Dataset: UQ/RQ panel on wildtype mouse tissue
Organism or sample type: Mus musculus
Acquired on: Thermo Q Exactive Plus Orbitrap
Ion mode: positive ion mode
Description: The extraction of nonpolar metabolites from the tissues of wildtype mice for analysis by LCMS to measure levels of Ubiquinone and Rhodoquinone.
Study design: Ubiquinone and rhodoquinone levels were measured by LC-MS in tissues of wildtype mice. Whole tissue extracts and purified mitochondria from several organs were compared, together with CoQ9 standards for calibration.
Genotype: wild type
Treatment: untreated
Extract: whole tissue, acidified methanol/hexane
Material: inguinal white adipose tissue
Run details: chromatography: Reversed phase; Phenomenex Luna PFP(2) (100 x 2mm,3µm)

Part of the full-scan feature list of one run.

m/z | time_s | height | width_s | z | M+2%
615.6 | 515 | 5.2e4 | 2 | - | -
603.5 | 515 | 6.3e4 | 1 | 1 | -
612.6 | 516 | 5.5e4 | 1 | 1 | -
685.4 | 517 | 5.9e4 | 9 | - | -
915.7 | 517 | 8.1e4 | 5 | - | -
603.5 | 517 | 6.4e4 | 2 | - | -
612.6 | 518 | 5.5e4 | 1 | - | -
680.5 | 518 | 5.5e4 | 4 | - | -
603.5 | 518 | 5.7e4 | 1 | - | -
612.6 | 519 | 5.4e4 | 1 | - | -
615.6 | 519 | 5.7e4 | 1 | - | -
603.5 | 520 | 7.1e4 | 4 | - | -
663.5 | 520 | 1.1e5 | 64 | 1 | -
612.6 | 521 | 5.0e4 | 1 | 1 | -
615.6 | 522 | 5.3e4 | 2 | - | -
680.5 | 523 | 5.4e4 | 2 | - | -
915.7 | 523 | 9.3e4 | 3 | - | -
612.6 | 523 | 6.6e4 | 2 | 1 | -
915.7 | 525 | 6.1e4 | 1 | - | -
915.7 | 526 | 7.2e4 | 1 | - | -
603.5 | 526 | 7.3e4 | 4 | - | -
910.7 | 526 | 1.5e5 | 85 | - | -
915.7 | 526 | 8.2e4 | 3 | - | -
612.6 | 526 | 7.1e4 | 4 | 1 | -
887.7 | 526 | 6.5e4 | 137 | - | -
685.5 | 528 | 4.9e4 | 1 | - | -
603.5 | 528 | 6.6e4 | 2 | - | -
612.6 | 528 | 5.7e4 | 2 | 1 | -
615.6 | 528 | 5.6e4 | 8 | - | -
603.5 | 530 | 6.5e4 | 1 | - | -
915.7 | 530 | 8.0e4 | 2 | - | -
612.6 | 531 | 6.9e4 | 1 | 1 | -
612.6 | 531 | 5.1e4 | 1 | - | -
612.6 | 532 | 5.1e4 | 1 | - | -
612.6 | 533 | 5.4e4 | 1 | 1 | -
603.5 | 534 | 7.3e4 | 6 | - | -
685.5 | 534 | 5.1e4 | 1 | - | -
612.6 | 534 | 6.9e4 | 1 | 1 | -
916.7 | 534 | 5.1e4 | 79 | - | -
915.7 | 535 | 8.4e4 | 7 | - | -
603.5 | 537 | 6.0e4 | 1 | - | -
612.6 | 537 | 5.1e4 | 2 | - | -
615.6 | 538 | 5.6e4 | 6 | - | -
915.7 | 538 | 8.0e4 | 2 | - | -
603.5 | 538 | 6.7e4 | 3 | - | -
915.7 | 540 | 7.1e4 | 2 | - | -
612.6 | 540 | 5.2e4 | 1 | - | -
612.6 | 541 | 5.8e4 | 1 | 1 | -
615.6 | 541 | 5.5e4 | 5 | - | -
685.5 | 541 | 4.8e4 | 1 | - | -
915.7 | 543 | 1.1e5 | 5 | - | -
938.7 | 543 | 8.5e4 | 74 | - | -
603.5 | 543 | 8.0e4 | 3 | 1 | 14
685.4 | 543 | 6.5e4 | 9 | - | -
612.6 | 543 | 7.2e4 | 1 | - | -
615.6 | 544 | 5.4e4 | 3 | - | -
615.6 | 546 | 5.5e4 | 2 | - | -
615.6 | 547 | 5.6e4 | 1 | - | -
915.7 | 548 | 7.7e4 | 3 | - | -
603.5 | 548 | 6.4e4 | 3 | 1 | -
612.6 | 548 | 5.8e4 | 3 | 1 | -
603.5 | 549 | 5.6e4 | 1 | - | -
603.5 | 550 | 6.3e4 | 1 | - | -
680.5 | 550 | 5.6e4 | 41 | - | -
685.5 | 550 | 4.9e4 | 1 | - | -
603.5 | 551 | 6.0e4 | 1 | - | -
615.6 | 551 | 5.8e4 | 3 | - | -
915.7 | 551 | 7.4e4 | 3 | - | -
915.7 | 552 | 7.4e4 | 4 | - | -
612.6 | 552 | 5.8e4 | 2 | 1 | -
615.6 | 553 | 5.4e4 | 1 | - | -
612.6 | 553 | 5.9e4 | 2 | - | -
603.5 | 553 | 5.3e4 | 1 | - | -
615.6 | 556 | 5.8e4 | 1 | - | -
612.6 | 556 | 4.8e4 | 1 | - | -
603.5 | 557 | 6.5e4 | 3 | - | -
615.6 | 557 | 5.7e4 | 2 | - | -
915.7 | 558 | 7.6e4 | 4 | - | -
612.6 | 558 | 6.2e4 | 3 | 1 | -
612.6 | 559 | 5.0e4 | 1 | - | -
612.6 | 560 | 5.6e4 | 1 | 1 | 21
603.5 | 560 | 6.6e4 | 3 | - | -
915.7 | 561 | 7.8e4 | 3 | - | -
612.6 | 561 | 6.7e4 | 1 | - | -
612.6 | 562 | 5.4e4 | 1 | - | -
612.6 | 563 | 5.7e4 | 1 | 1 | -
603.5 | 563 | 7.0e4 | 4 | - | -
915.7 | 564 | 7.7e4 | 1 | - | -
612.6 | 564 | 5.3e4 | 2 | 1 | 23
615.6 | 565 | 5.9e4 | 5 | - | -
915.7 | 566 | 6.6e4 | 1 | - | -
915.7 | 566 | 7.0e4 | 1 | - | -
612.6 | 566 | 5.9e4 | 2 | - | -
603.5 | 568 | 7.0e4 | 3 | 1 | 27
612.6 | 568 | 6.6e4 | 2 | 1 | -
915.7 | 569 | 7.9e4 | 5 | - | -
680.5 | 569 | 5.1e4 | 5 | - | -
612.6 | 571 | 4.7e4 | 1 | 1 | -
680.5 | 573 | 5.2e4 | 5 | - | -
603.5 | 574 | 7.1e4 | 5 | - | -
612.6 | 574 | 6.3e4 | 3 | - | -
915.7 | 576 | 8.0e4 | 4 | - | -
612.6 | 577 | 5.9e4 | 2 | - | -
680.5 | 577 | 5.4e4 | 5 | - | -
615.6 | 578 | 6.1e4 | 9 | - | -
915.7 | 579 | 7.0e4 | 4 | - | -
603.5 | 579 | 5.5e4 | 2 | - | -
603.5 | 581 | 7.0e4 | 1 | - | -
612.6 | 581 | 6.2e4 | 2 | 1 | -
615.6 | 581 | 6.5e4 | 1 | - | -
892.7 | 583 | 5.3e4 | 1 | - | -
603.5 | 583 | 5.7e4 | 2 | - | -
894.7 | 583 | 5.6e4 | 2 | - | -
601.6 | 585 | 6.4e4 | 1 | 1 | 9
603.5 | 585 | 7.3e4 | 1 | 1 | -
895.7 | 585 | 5.3e4 | 2 | 1 | -
601.5 | 585 | 7.6e4 | 1 | 1 | 8
603.6 | 585 | 5.5e4 | 1 | 1 | -
601.6 | 585 | 4.8e4 | 1 | - | -
752.6 | 585 | 4.7e4 | 6 | 1 | 19
